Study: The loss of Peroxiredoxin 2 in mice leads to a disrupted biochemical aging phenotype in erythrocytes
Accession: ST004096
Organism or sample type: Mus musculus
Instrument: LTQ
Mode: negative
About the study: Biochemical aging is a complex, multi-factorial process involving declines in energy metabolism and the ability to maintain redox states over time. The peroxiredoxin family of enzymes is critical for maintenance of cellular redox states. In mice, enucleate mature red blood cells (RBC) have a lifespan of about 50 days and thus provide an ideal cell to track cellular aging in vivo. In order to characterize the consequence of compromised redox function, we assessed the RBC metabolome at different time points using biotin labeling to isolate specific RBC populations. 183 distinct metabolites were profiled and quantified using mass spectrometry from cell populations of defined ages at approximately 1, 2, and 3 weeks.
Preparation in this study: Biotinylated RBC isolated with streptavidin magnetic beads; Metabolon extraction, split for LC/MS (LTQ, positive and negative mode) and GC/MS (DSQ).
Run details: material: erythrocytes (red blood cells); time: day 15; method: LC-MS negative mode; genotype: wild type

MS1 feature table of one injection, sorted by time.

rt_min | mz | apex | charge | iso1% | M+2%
5.02 | 405.1 | 1.4e3 | - | - | -
5.03 | 325.2 | 7.7e3 | - | - | -
5.03 | 248.3 | 3.6e3 | - | - | -
5.03 | 462.0 | 1.8e3 | - | - | -
5.03 | 526.3 | 1.8e3 | - | - | -
5.03 | 485.5 | 1.6e3 | - | - | -
5.03 | 350.3 | 1.6e3 | - | - | -
5.03 | 809.1 | 1.6e3 | - | - | -
5.03 | 559.9 | 1.3e3 | - | - | -
5.04 | 403.1 | 4.7e3 | - | - | -
5.04 | 490.7 | 2.1e3 | 1 | 39 | -
5.04 | 670.5 | 1.9e3 | - | - | -
5.05 | 323.2 | 2.3e3 | - | - | -
5.06 | 758.3 | 2.4e3 | - | - | -
5.06 | 476.8 | 2.3e3 | - | - | -
5.06 | 382.5 | 2.1e3 | - | - | -
5.06 | 684.4 | 1.8e3 | - | - | -
5.06 | 276.1 | 1.6e3 | - | - | -
5.06 | 596.6 | 1.5e3 | - | - | -
5.06 | 614.3 | 1.5e3 | - | - | -
5.06 | 571.2 | 1.4e3 | - | - | -
5.06 | 447.2 | 1.5e4 | 1 | 37 | -
5.06 | 407.5 | 1.0e4 | - | - | -
5.06 | 383.3 | 3.5e3 | - | - | -
5.06 | 420.3 | 2.9e3 | - | - | -
5.06 | 483.1 | 2.4e3 | - | - | -
5.06 | 390.2 | 2.2e3 | - | - | -
5.06 | 871.5 | 2.0e3 | - | - | -
5.06 | 406.3 | 1.8e3 | - | - | -
5.06 | 426.7 | 1.7e3 | - | - | -
5.06 | 862.5 | 1.6e3 | - | - | -
5.06 | 494.3 | 1.5e3 | - | - | -
5.06 | 683.9 | 1.5e3 | - | - | -
5.07 | 449.2 | 4.6e3 | - | - | -
5.07 | 242.2 | 4.2e3 | - | - | -
5.07 | 380.3 | 3.3e3 | - | - | -
5.07 | 544.3 | 2.8e3 | - | - | -
5.07 | 430.2 | 2.7e3 | - | - | -
5.07 | 442.2 | 2.6e3 | - | - | -
5.07 | 510.1 | 2.3e3 | - | - | -
